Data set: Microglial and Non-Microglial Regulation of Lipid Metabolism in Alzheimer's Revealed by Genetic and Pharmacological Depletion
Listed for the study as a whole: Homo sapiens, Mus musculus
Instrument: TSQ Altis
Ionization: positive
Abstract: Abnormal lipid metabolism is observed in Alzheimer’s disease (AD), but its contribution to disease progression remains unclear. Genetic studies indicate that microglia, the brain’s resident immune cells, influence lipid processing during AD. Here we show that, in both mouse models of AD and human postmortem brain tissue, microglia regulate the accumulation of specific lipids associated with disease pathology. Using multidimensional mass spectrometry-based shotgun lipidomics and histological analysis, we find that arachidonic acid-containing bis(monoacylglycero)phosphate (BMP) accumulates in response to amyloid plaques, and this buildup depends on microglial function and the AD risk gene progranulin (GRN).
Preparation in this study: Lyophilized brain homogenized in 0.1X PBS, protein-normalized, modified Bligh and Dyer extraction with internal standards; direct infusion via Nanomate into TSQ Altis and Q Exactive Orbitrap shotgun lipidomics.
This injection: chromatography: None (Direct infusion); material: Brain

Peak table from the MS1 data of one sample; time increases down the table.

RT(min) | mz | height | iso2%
6.43 | 608.6 | 2.3e5 | -
6.43 | 758.9 | 2.3e5 | -
6.43 | 869.8 | 2.2e5 | -
6.43 | 611.8 | 2.1e5 | -
6.45 | 750.2 | 3.2e5 | -
6.45 | 949.3 | 2.6e5 | -
6.45 | 626.8 | 2.4e5 | -
6.46 | 897.7 | 3.1e5 | -
6.46 | 744.1 | 2.7e5 | -
6.46 | 632.8 | 2.6e5 | -
6.46 | 686.9 | 2.5e5 | -
6.46 | 952.9 | 1.8e5 | -
6.46 | 984.8 | 1.8e5 | -
6.46 | 924.9 | 1.7e5 | -
6.47 | 864.1 | 2.9e5 | -
6.47 | 609.5 | 2.7e5 | -
6.47 | 990.2 | 2.7e5 | -
6.47 | 746.1 | 2.6e5 | -
6.47 | 629.8 | 2.4e5 | -
6.47 | 721.0 | 2.3e5 | -
6.47 | 998.1 | 2.3e5 | -
6.49 | 732.1 | 2.8e5 | -
6.49 | 911.1 | 2.6e5 | -
6.49 | 703.0 | 2.4e5 | -
6.50 | 996.5 | 3.2e5 | -
6.50 | 876.8 | 3.0e5 | -
6.50 | 913.4 | 2.7e5 | -
6.50 | 612.5 | 2.6e5 | -
6.50 | 619.1 | 2.1e5 | -
6.50 | 886.0 | 1.9e5 | -
6.51 | 647.4 | 3.8e5 | -
6.51 | 704.0 | 2.6e5 | -
6.51 | 954.2 | 2.3e5 | -
6.51 | 995.7 | 2.2e5 | -
6.51 | 667.9 | 2.0e5 | -
6.51 | 673.9 | 1.7e5 | -
6.53 | 830.3 | 3.2e5 | -
6.53 | 615.1 | 2.7e5 | -
6.53 | 702.3 | 2.7e5 | -
6.53 | 907.3 | 2.6e5 | -
6.53 | 936.2 | 2.3e5 | -
6.53 | 634.6 | 2.3e5 | -
6.53 | 961.2 | 2.2e5 | -
6.53 | 987.1 | 1.0e5 | -
6.54 | 663.2 | 3.1e5 | -
6.54 | 731.0 | 3.0e5 | -
6.54 | 605.5 | 2.9e5 | -
6.54 | 729.7 | 2.5e5 | -
6.54 | 964.2 | 1.9e5 | -
6.55 | 969.9 | 2.4e5 | -
6.55 | 678.0 | 2.1e5 | -
6.55 | 661.0 | 1.8e5 | -
6.55 | 908.0 | 1.6e5 | -
6.57 | 899.4 | 3.3e5 | -
6.57 | 706.6 | 2.4e5 | -
6.58 | 657.0 | 3.0e5 | -
6.58 | 658.1 | 2.5e5 | -
6.58 | 610.0 | 2.2e5 | -
6.58 | 862.1 | 2.0e5 | -
6.59 | 629.9 | 2.6e5 | -
6.59 | 902.1 | 2.3e5 | -
6.59 | 634.1 | 2.1e5 | -
6.61 | 601.7 | 3.0e5 | -
6.61 | 917.4 | 2.9e5 | -
6.61 | 726.8 | 2.9e5 | -
6.61 | 893.1 | 2.6e5 | -
6.61 | 871.1 | 2.5e5 | -
6.61 | 895.8 | 2.4e5 | -
6.61 | 942.0 | 1.7e5 | -
6.62 | 618.4 | 3.0e5 | -
6.62 | 616.3 | 2.7e5 | -
6.62 | 631.9 | 2.6e5 | -
6.62 | 971.5 | 2.6e5 | -
6.62 | 887.2 | 2.5e5 | -
6.62 | 989.2 | 2.2e5 | -
6.62 | 921.0 | 2.2e5 | -
6.62 | 666.0 | 2.1e5 | -
6.62 | 878.1 | 2.1e5 | -
6.62 | 700.9 | 2.1e5 | -
6.63 | 668.5 | 3.7e5 | -
6.63 | 720.8 | 2.4e5 | -
6.63 | 715.3 | 2.3e5 | -
6.63 | 610.7 | 2.2e5 | -
6.65 | 685.2 | 2.8e5 | -
6.65 | 709.1 | 2.8e5 | -
6.66 | 974.4 | 2.7e5 | -
6.66 | 689.3 | 2.5e5 | -
6.66 | 998.2 | 2.1e5 | -
6.67 | 616.9 | 2.9e5 | -
6.67 | 707.2 | 2.8e5 | -
6.67 | 957.1 | 2.4e5 | -
6.67 | 714.7 | 2.3e5 | -
6.67 | 659.0 | 2.0e5 | -
6.69 | 955.8 | 3.5e5 | -
6.69 | 987.5 | 2.8e5 | -
6.69 | 980.7 | 2.4e5 | -
6.69 | 677.8 | 2.1e5 | -
6.69 | 918.1 | 2.0e5 | -
6.70 | 701.3 | 3.2e5 | -
6.70 | 917.6 | 3.0e5 | -
